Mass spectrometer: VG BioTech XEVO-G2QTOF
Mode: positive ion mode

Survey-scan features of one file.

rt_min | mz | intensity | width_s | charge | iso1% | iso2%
12.40 | 429.239 | 2.5e2 | 9 | - | - | -
12.40 | 100.076 | 1.5e2 | 7 | - | - | -
12.40 | 365.150 | 1.3e2 | 7 | - | - | -
12.40 | 140.108 | 1.2e2 | 20 | - | - | -
12.41 | 234.966 | 4.1e2 | 9 | - | - | -
12.41 | 365.179 | 2.9e2 | 17 | - | - | -
12.41 | 143.121 | 1.7e2 | 6 | - | - | -
12.41 | 198.149 | 1.6e2 | 24 | - | - | -
12.41 | 273.166 | 1.4e2 | 5 | - | - | -
12.41 | 231.092 | 1.4e2 | 5 | - | - | -
12.41 | 409.168 | 1.2e2 | 7 | - | - | -
12.42 | 366.372 | 2.6e2 | 6 | - | - | -
12.42 | 277.991 | 1.6e2 | 9 | - | - | -
12.42 | 102.092 | 1.4e2 | 12 | - | - | -
12.42 | 507.213 | 1.4e2 | 19 | - | - | -
12.42 | 351.174 | 1.4e2 | 5 | - | - | -
12.42 | 111.018 | 1.4e2 | 4 | - | - | -
12.43 | 335.202 | 4.3e2 | 10 | - | - | -
12.43 | 526.240 | 2.2e2 | 3 | - | - | -
12.43 | 129.064 | 1.8e2 | 5 | - | - | -
12.43 | 321.136 | 1.3e2 | 5 | - | - | -
12.43 | 541.218 | 1.3e2 | 11 | - | - | -
12.44 | 289.143 | 6.0e2 | 10 | - | - | -
12.44 | 202.180 | 3.4e2 | 8 | - | - | -
12.44 | 207.160 | 2.9e2 | 11 | - | - | -
12.44 | 158.118 | 2.9e2 | 3 | - | - | -
12.44 | 381.166 | 2.8e2 | 16 | - | - | -
12.44 | 526.223 | 1.8e2 | 3 | - | - | -
12.45 | 240.158 | 4.0e2 | 8 | 1 | 22 | -
12.45 | 569.374 | 2.5e2 | 6 | - | - | -
12.45 | 560.099 | 1.6e2 | 10 | - | - | -
12.45 | 251.184 | 1.3e2 | 7 | - | - | -
12.45 | 317.139 | 1.3e2 | 8 | - | - | -
12.46 | 231.098 | 2.9e2 | 7 | - | - | -
12.46 | 139.916 | 1.8e2 | 9 | - | - | -
12.46 | 565.141 | 1.6e2 | 7 | - | - | -
12.46 | 116.105 | 1.3e2 | 4 | - | - | -
12.48 | 233.079 | 2.0e2 | 4 | - | - | -
12.48 | 225.160 | 2.0e2 | 7 | - | - | -
12.48 | 429.236 | 1.7e2 | 5 | - | - | -
12.48 | 187.124 | 1.5e2 | 6 | - | - | -
12.48 | 399.199 | 1.1e2 | 8 | - | - | -
12.49 | 254.157 | 2.5e2 | 6 | - | - | -
12.49 | 338.347 | 1.7e2 | 4 | - | - | -
12.49 | 527.239 | 1.7e2 | 3 | - | - | -
12.49 | 525.250 | 1.5e2 | 9 | - | - | -
12.49 | 381.171 | 1.5e2 | 4 | - | - | -
12.49 | 881.596 | 1.3e2 | 8 | - | - | -
12.50 | 246.121 | 1.7e2 | 6 | - | - | -
12.50 | 132.140 | 1.2e2 | 10 | - | - | -
12.50 | 149.023 | 1.1e2 | 7 | - | - | -
12.51 | 354.411 | 4.8e2 | 15 | - | - | -
12.51 | 536.159 | 4.4e2 | 6 | - | - | -
12.51 | 245.122 | 3.9e2 | 13 | - | - | -
12.51 | 135.080 | 2.7e2 | 11 | - | - | -
12.51 | 538.166 | 1.9e2 | 10 | - | - | -
12.51 | 233.075 | 1.5e2 | 8 | - | - | -
12.54 | 559.087 | 5.2e2 | 7 | - | - | -
12.54 | 425.155 | 2.2e2 | 9 | - | - | -
12.54 | 170.094 | 1.8e2 | 10 | - | - | -
12.54 | 284.334 | 1.6e2 | 7 | - | - | -
12.54 | 229.145 | 1.4e2 | 7 | - | - | -
12.55 | 111.021 | 1.4e2 | 5 | - | - | -
12.55 | 179.062 | 1.2e2 | 6 | - | - | -
12.56 | 158.121 | 3.0e2 | 8 | - | - | -
12.56 | 187.128 | 2.2e2 | 5 | - | - | -
12.56 | 86.078 | 1.8e2 | 9 | - | - | -
12.57 | 231.094 | 1.9e2 | 8 | - | - | -
12.57 | 367.174 | 1.7e2 | 8 | - | - | -
12.57 | 853.565 | 1.4e2 | 15 | - | - | -
12.58 | 122.923 | 2.0e2 | 4 | - | - | -
12.58 | 537.160 | 1.1e2 | 2 | - | - | -
12.59 | 240.161 | 4.5e2 | 12 | - | - | -
12.59 | 182.190 | 3.7e2 | 3 | - | - | -
12.59 | 353.210 | 2.6e2 | 8 | - | - | -
12.59 | 415.184 | 1.3e2 | 8 | - | - | -
12.59 | 191.960 | 1.2e2 | 10 | - | - | -
12.60 | 225.165 | 5.7e2 | 6 | - | - | -
12.60 | 111.092 | 2.2e2 | 5 | - | - | -
12.60 | 337.214 | 1.6e2 | 12 | - | - | -
12.60 | 200.129 | 1.2e2 | 7 | - | - | -
12.61 | 226.180 | 4.2e2 | 18 | - | - | -
12.61 | 202.178 | 4.0e2 | 5 | - | - | -
12.61 | 429.245 | 1.7e2 | 9 | - | - | -
12.61 | 207.158 | 1.4e2 | 3 | - | - | -
12.62 | 235.182 | 2.8e2 | 8 | - | - | -
12.62 | 254.156 | 2.7e2 | 5 | - | - | -
12.62 | 143.123 | 2.3e2 | 5 | - | - | -
12.62 | 184.131 | 1.5e2 | 7 | - | - | -
12.62 | 409.160 | 1.2e2 | 2 | - | - | -
12.63 | 425.164 | 1.6e2 | 5 | - | - | -
12.63 | 415.192 | 1.4e2 | 10 | - | - | -
12.63 | 281.248 | 1.2e2 | 10 | - | - | -
12.64 | 254.150 | 3.3e2 | 8 | - | - | -
12.64 | 182.187 | 2.9e2 | 4 | - | - | -
12.64 | 399.188 | 2.5e2 | 6 | - | - | -
12.67 | 234.963 | 4.3e2 | 10 | - | - | -
12.67 | 336.204 | 1.8e2 | 9 | - | - | -
12.67 | 401.197 | 1.4e2 | 5 | - | - | -
12.67 | 129.065 | 1.2e2 | 16 | - | - | -
12.68 | 428.997 | 3.0e2 | 22 | - | - | -
12.68 | 525.242 | 2.7e2 | 10 | - | - | -
12.68 | 321.136 | 1.2e2 | 8 | - | - | -
12.69 | 102.092 | 1.3e2 | 8 | - | - | -
12.69 | 383.190 | 1.3e2 | 8 | - | - | -
12.69 | 225.158 | 1.2e2 | 6 | - | - | -
12.70 | 367.183 | 2.8e2 | 6 | - | - | -
12.70 | 207.155 | 1.7e2 | 9 | - | - | -
12.71 | 225.167 | 3.8e2 | 5 | - | - | -
12.71 | 202.181 | 2.8e2 | 7 | - | - | -
12.71 | 121.064 | 2.5e2 | 2 | - | - | -
12.71 | 765.516 | 1.4e2 | 2 | - | - | -
12.71 | 246.113 | 1.1e2 | 8 | - | - | -
12.72 | 337.206 | 1.9e2 | 9 | - | - | -
12.72 | 102.074 | 1.2e2 | 4 | - | - | -
12.73 | 124.086 | 5.2e2 | 4 | - | - | -
12.73 | 189.959 | 1.3e2 | 13 | - | - | -
12.75 | 335.198 | 4.5e2 | 15 | - | - | -
12.75 | 187.127 | 2.0e2 | 8 | - | - | -
12.76 | 231.100 | 1.8e2 | 5 | - | - | -
12.76 | 236.138 | 1.7e2 | 4 | - | - | -
12.76 | 351.192 | 1.7e2 | 4 | - | - | -
12.76 | 70.065 | 1.4e2 | 6 | - | - | -
12.77 | 449.109 | 4.5e2 | 4 | - | - | -
12.77 | 409.192 | 3.1e2 | 5 | - | - | -
12.82 | 132.531 | 5.6e2 | 5 | - | - | -
12.82 | 174.956 | 4.7e2 | 5 | - | - | -
12.82 | 505.189 | 3.9e2 | 4 | - | - | -
12.82 | 91.008 | 3.1e2 | 5 | - | - | -
12.82 | 109.521 | 2.8e2 | 7 | - | - | -
12.82 | 497.263 | 1.7e2 | 5 | - | - | -
12.83 | 114.015 | 3.9e2 | 5 | - | - | -
12.83 | 179.989 | 1.7e2 | 5 | - | - | -
12.83 | 100.509 | 1.5e2 | 6 | - | - | -
12.84 | 142.986 | 4.2e2 | 2 | - | - | -
12.84 | 91.004 | 3.2e2 | 2 | - | - | -
12.84 | 137.964 | 3.0e2 | 7 | - | - | -
12.84 | 153.959 | 2.8e2 | 6 | - | - | -
12.84 | 181.976 | 1.6e2 | 4 | - | - | -
12.85 | 236.958 | 1.2e2 | 3 | - | - | -
12.86 | 256.924 | 1.5e2 | 4 | - | - | -
12.86 | 183.963 | 2.8e2 | 3 | - | - | -
12.86 | 99.513 | 1.8e2 | 3 | - | - | -
12.87 | 149.987 | 4.5e2 | 4 | - | - | -
12.87 | 143.959 | 3.6e2 | 2 | - | - | -
12.87 | 108.959 | 1.9e2 | 4 | - | - | -
12.87 | 199.029 | 1.2e2 | 4 | - | - | -
12.87 | 93.503 | 1.2e2 | 4 | - | - | -
12.88 | 165.982 | 5.5e2 | 6 | - | - | -
12.88 | 169.975 | 3.5e2 | 6 | - | - | -
12.88 | 171.992 | 2.3e2 | 2 | - | - | -
12.88 | 199.987 | 2.1e2 | 3 | - | - | -
12.88 | 166.983 | 1.5e2 | 6 | - | - | -
12.88 | 186.953 | 1.4e2 | 3 | - | - | -
12.89 | 124.954 | 1.4e2 | 4 | - | - | -
12.89 | 200.973 | 1.2e2 | 3 | - | - | -
12.89 | 143.038 | 4.3e2 | 7 | - | - | -
12.89 | 140.951 | 2.0e2 | 3 | - | - | -
12.89 | 137.986 | 1.4e2 | 3 | - | - | -
12.90 | 172.955 | 5.9e2 | 2 | - | - | -
12.90 | 131.929 | 2.2e2 | 1 | - | - | -
12.90 | 169.080 | 1.2e2 | 2 | - | - | -
12.91 | 284.908 | 5.7e2 | 2 | - | - | -
12.91 | 313.812 | 1.2e2 | 1 | - | - | -
12.91 | 249.917 | 2.9e2 | 3 | - | - | -
12.91 | 257.921 | 2.3e2 | 2 | - | - | -
12.91 | 171.148 | 1.1e2 | 2 | - | - | -
12.91 | 201.973 | 1.8e2 | 4 | - | - | -
12.91 | 130.013 | 1.6e2 | 1 | - | - | -
12.91 | 190.957 | 1.3e2 | 1 | - | - | -
12.91 | 242.979 | 1.2e2 | 3 | - | - | -
12.92 | 160.982 | 3.6e2 | 3 | - | - | -
12.92 | 149.928 | 1.9e2 | 3 | - | - | -
12.92 | 249.910 | 1.9e2 | 4 | - | - | -
12.92 | 255.915 | 1.7e2 | 3 | - | - | -
12.92 | 356.841 | 1.7e2 | 3 | - | - | -
12.92 | 147.931 | 1.6e2 | 3 | - | - | -
12.92 | 238.943 | 1.2e2 | 9 | - | - | -
12.92 | 280.916 | 1.1e2 | 7 | - | - | -
12.93 | 165.981 | 5.3e2 | 7 | - | - | -
12.93 | 243.882 | 4.0e2 | 4 | - | - | -
12.93 | 229.930 | 3.0e2 | 4 | - | - | -
12.93 | 166.987 | 1.3e2 | 3 | - | - | -
12.93 | 313.817 | 1.3e2 | 3 | - | - | -
12.93 | 137.961 | 1.2e2 | 10 | - | - | -
12.95 | 239.890 | 2.4e2 | 5 | - | - | -
12.95 | 149.932 | 1.6e2 | 5 | - | - | -
12.96 | 143.036 | 3.8e2 | 6 | - | - | -
12.96 | 179.988 | 1.6e2 | 4 | - | - | -
12.96 | 213.894 | 1.3e2 | 6 | - | - | -
12.97 | 186.958 | 2.5e2 | 4 | - | - | -
12.97 | 138.990 | 1.1e2 | 4 | - | - | -
12.98 | 127.964 | 1.3e2 | 6 | - | - | -
12.99 | 144.981 | 3.2e2 | 9 | - | - | -
12.99 | 180.988 | 2.8e2 | 4 | - | - | -
12.99 | 242.887 | 2.3e2 | 5 | - | - | -
12.99 | 115.963 | 1.7e2 | 13 | - | - | -
12.99 | 171.152 | 1.2e2 | 5 | - | - | -
13.00 | 102.011 | 3.7e2 | 12 | - | - | -
13.00 | 181.975 | 1.6e2 | 11 | - | - | -
